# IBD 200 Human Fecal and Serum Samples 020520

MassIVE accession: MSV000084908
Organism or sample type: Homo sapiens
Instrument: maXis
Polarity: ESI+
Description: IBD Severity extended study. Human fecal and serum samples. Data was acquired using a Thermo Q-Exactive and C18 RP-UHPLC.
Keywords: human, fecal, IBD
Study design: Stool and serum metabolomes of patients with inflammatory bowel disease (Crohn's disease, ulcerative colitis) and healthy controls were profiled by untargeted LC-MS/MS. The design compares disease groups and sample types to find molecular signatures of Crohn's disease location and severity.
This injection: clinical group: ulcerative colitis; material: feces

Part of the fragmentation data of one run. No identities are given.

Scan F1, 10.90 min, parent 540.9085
ms2 = [(123.039, 139), (197.077, 98), (200.952, 999), (218.919, 82), (226.951, 117), (237.110, 158), (253.105, 75), (282.282, 97), (295.125, 78), (295.148, 110), (299.309, 92), (336.929, 148), (538.266, 108), (539.286, 181)]

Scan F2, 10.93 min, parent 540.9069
ms2 = [(123.041, 355), (181.084, 130), (193.083, 115), (195.096, 105), (197.082, 111), (200.952, 999), (216.924, 170), (226.952, 134), (237.110, 119), (253.106, 134), (336.926, 268), (351.175, 123), (539.273, 163), (539.305, 153)]

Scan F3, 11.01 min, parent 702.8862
ms2 = [(90.977, 145), (137.054, 90), (158.965, 172), (197.078, 52), (200.951, 50), (216.922, 81), (226.952, 999), (237.109, 62), (293.177, 43), (323.147, 61), (362.927, 134), (425.213, 46), (430.916, 53), (435.196, 59)]

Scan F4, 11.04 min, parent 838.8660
ms2 = [(90.976, 83), (158.965, 73), (209.076, 91), (216.922, 109), (226.952, 999), (237.111, 84), (251.121, 69), (336.923, 79), (339.138, 73), (362.925, 315), (420.889, 107), (430.915, 323), (498.898, 140), (566.883, 141)]

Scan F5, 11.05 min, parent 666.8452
ms2 = [(200.949, 134), (226.951, 999), (227.951, 100), (237.110, 79), (251.124, 102), (253.105, 133), (283.115, 88), (293.140, 81), (295.151, 130), (336.927, 143), (362.931, 177), (404.918, 92), (465.253, 88), (663.434, 77)]

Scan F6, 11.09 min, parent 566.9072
ms2 = [(90.976, 228), (121.062, 75), (123.041, 180), (158.963, 350), (162.995, 52), (193.082, 83), (195.098, 72), (223.095, 67), (226.951, 999), (251.123, 65), (277.140, 79), (282.280, 67), (299.301, 57), (307.148, 61)]

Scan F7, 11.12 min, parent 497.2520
ms2 = [(90.976, 659), (123.043, 200), (158.964, 999), (181.085, 72), (195.100, 81), (209.083, 63), (211.093, 65), (223.096, 74), (226.952, 519), (237.105, 62), (239.089, 76), (251.091, 111), (323.145, 81), (408.780, 71)]

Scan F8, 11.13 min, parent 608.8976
ms2 = [(123.040, 161), (137.056, 149), (158.965, 99), (193.083, 147), (195.098, 127), (200.951, 999), (216.919, 101), (226.952, 97), (237.107, 103), (266.108, 75), (336.927, 160), (605.307, 78), (606.422, 81), (607.353, 85)]

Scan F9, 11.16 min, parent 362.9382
ms2 = [(90.977, 999), (123.040, 58), (158.964, 576), (179.067, 60), (191.070, 52), (193.083, 89), (217.123, 44), (226.950, 154), (291.159, 43), (295.154, 80), (307.116, 46), (307.153, 70), (361.156, 56), (361.201, 70)]

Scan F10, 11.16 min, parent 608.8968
ms2 = [(90.977, 134), (123.038, 82), (179.066, 68), (193.084, 110), (197.071, 74), (200.952, 999), (209.075, 173), (226.953, 82), (237.111, 165), (268.123, 72), (307.155, 90), (323.146, 97), (336.926, 171), (605.427, 69)]

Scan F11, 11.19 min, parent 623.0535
ms2 = [(90.975, 142), (123.040, 138), (158.963, 254), (197.082, 112), (200.951, 164), (216.924, 485), (226.951, 519), (393.974, 226), (455.986, 145), (475.993, 173), (477.985, 379), (540.008, 999), (541.005, 113), (558.012, 253)]

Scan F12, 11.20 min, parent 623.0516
ms2 = [(90.976, 248), (123.040, 210), (158.963, 460), (200.951, 268), (216.920, 346), (218.923, 223), (226.951, 475), (393.971, 207), (455.987, 282), (475.987, 234), (477.993, 331), (540.004, 999), (541.003, 162), (558.019, 279)]

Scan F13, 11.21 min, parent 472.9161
ms2 = [(90.978, 84), (132.982, 66), (165.084, 99), (200.952, 999), (211.090, 68), (216.922, 85), (218.918, 90), (226.953, 81), (253.106, 168), (311.149, 68), (336.930, 63), (471.215, 113), (471.257, 84), (471.329, 133)]

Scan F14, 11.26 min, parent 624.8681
ms2 = [(123.043, 46), (137.056, 35), (158.964, 41), (216.923, 75), (226.951, 141), (237.108, 41), (455.986, 33), (475.987, 30), (477.989, 47), (540.003, 91), (622.029, 999), (623.031, 202)]

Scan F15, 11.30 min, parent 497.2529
ms2 = [(90.977, 660), (123.039, 131), (158.964, 999), (159.968, 97), (179.068, 140), (181.081, 107), (197.081, 104), (226.949, 450), (235.091, 95), (235.129, 228), (251.120, 168), (293.144, 89), (311.148, 88), (363.784, 90)]

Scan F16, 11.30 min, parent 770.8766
ms2 = [(123.039, 140), (158.962, 91), (181.083, 71), (195.095, 97), (218.922, 70), (226.951, 999), (251.086, 99), (267.116, 67), (294.939, 77), (295.152, 72), (309.167, 72), (336.930, 71), (362.930, 327), (430.911, 160)]

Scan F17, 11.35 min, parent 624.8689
ms2 = [(123.042, 38), (158.966, 39), (216.920, 38), (226.953, 151), (393.968, 39), (455.987, 37), (475.996, 31), (477.992, 56), (540.004, 84), (558.012, 34), (622.030, 999), (623.033, 164)]

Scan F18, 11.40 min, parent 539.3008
ms2 = [(90.975, 152), (123.041, 270), (179.073, 84), (181.045, 92), (181.079, 117), (200.951, 999), (223.094, 85), (235.131, 95), (237.108, 153), (256.266, 96), (284.283, 87), (295.151, 112), (323.145, 85), (537.268, 103)]

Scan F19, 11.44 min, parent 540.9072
ms2 = [(123.042, 279), (158.962, 90), (181.084, 121), (200.951, 999), (235.127, 69), (237.108, 86), (265.106, 72), (277.141, 87), (279.157, 61), (283.108, 58), (284.298, 67), (293.137, 83), (311.148, 64), (539.285, 86)]

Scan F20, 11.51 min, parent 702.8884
ms2 = [(90.976, 44), (158.964, 103), (216.922, 57), (218.922, 44), (226.951, 999), (227.952, 53), (294.936, 44), (341.152, 33), (360.992, 33), (362.926, 129), (411.177, 33), (430.913, 78), (655.574, 38), (671.390, 50)]

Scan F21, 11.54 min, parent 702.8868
ms2 = [(90.977, 117), (123.042, 53), (158.963, 80), (197.083, 54), (200.950, 87), (216.927, 79), (225.077, 54), (226.952, 999), (277.136, 48), (294.941, 117), (311.149, 59), (362.925, 186), (699.626, 67), (701.359, 67)]

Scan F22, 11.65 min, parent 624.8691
ms2 = [(90.976, 41), (158.963, 67), (200.951, 30), (216.921, 104), (226.952, 96), (477.992, 50), (540.006, 139), (558.019, 45), (622.031, 999), (623.034, 184)]

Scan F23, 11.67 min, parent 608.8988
ms2 = [(64.978, 128), (123.040, 179), (181.084, 65), (192.077, 60), (195.099, 102), (200.952, 999), (201.952, 60), (209.078, 73), (216.924, 65), (226.954, 138), (279.121, 61), (293.138, 76), (307.153, 70), (336.926, 119)]

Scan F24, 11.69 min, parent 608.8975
ms2 = [(123.042, 150), (137.056, 83), (158.961, 77), (179.067, 122), (193.082, 74), (200.952, 999), (205.047, 83), (209.080, 86), (237.110, 208), (253.101, 101), (277.141, 72), (295.115, 72), (336.927, 197), (351.177, 79)]

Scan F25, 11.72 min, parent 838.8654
ms2 = [(90.978, 90), (137.057, 92), (158.956, 81), (195.101, 70), (200.951, 104), (216.924, 148), (226.951, 999), (293.137, 76), (294.941, 116), (362.926, 580), (430.914, 613), (431.917, 82), (498.894, 184), (566.889, 158)]

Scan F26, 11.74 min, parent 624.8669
ms2 = [(90.975, 37), (158.963, 31), (216.921, 65), (226.952, 122), (393.979, 31), (477.989, 31), (540.003, 108), (622.028, 999), (623.034, 176)]

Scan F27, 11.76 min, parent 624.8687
ms2 = [(158.966, 32), (216.925, 57), (226.951, 89), (477.990, 59), (540.008, 132), (622.031, 999), (623.031, 153)]

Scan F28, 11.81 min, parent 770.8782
ms2 = [(123.040, 79), (158.963, 245), (163.002, 66), (216.924, 63), (226.952, 999), (237.108, 91), (294.938, 77), (311.146, 60), (315.154, 62), (329.094, 80), (336.929, 78), (362.927, 510), (363.927, 65), (430.915, 288)]

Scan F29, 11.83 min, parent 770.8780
ms2 = [(123.044, 80), (137.058, 68), (158.965, 164), (200.954, 54), (216.925, 96), (223.099, 103), (226.951, 999), (253.109, 55), (267.127, 54), (362.923, 680), (412.848, 55), (430.913, 243), (768.401, 54), (768.725, 70)]

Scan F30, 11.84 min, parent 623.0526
ms2 = [(90.976, 193), (158.962, 365), (209.080, 147), (216.921, 664), (223.097, 179), (226.953, 712), (237.110, 183), (274.942, 175), (393.971, 160), (455.993, 221), (477.987, 380), (540.006, 999), (541.017, 152), (558.012, 417)]
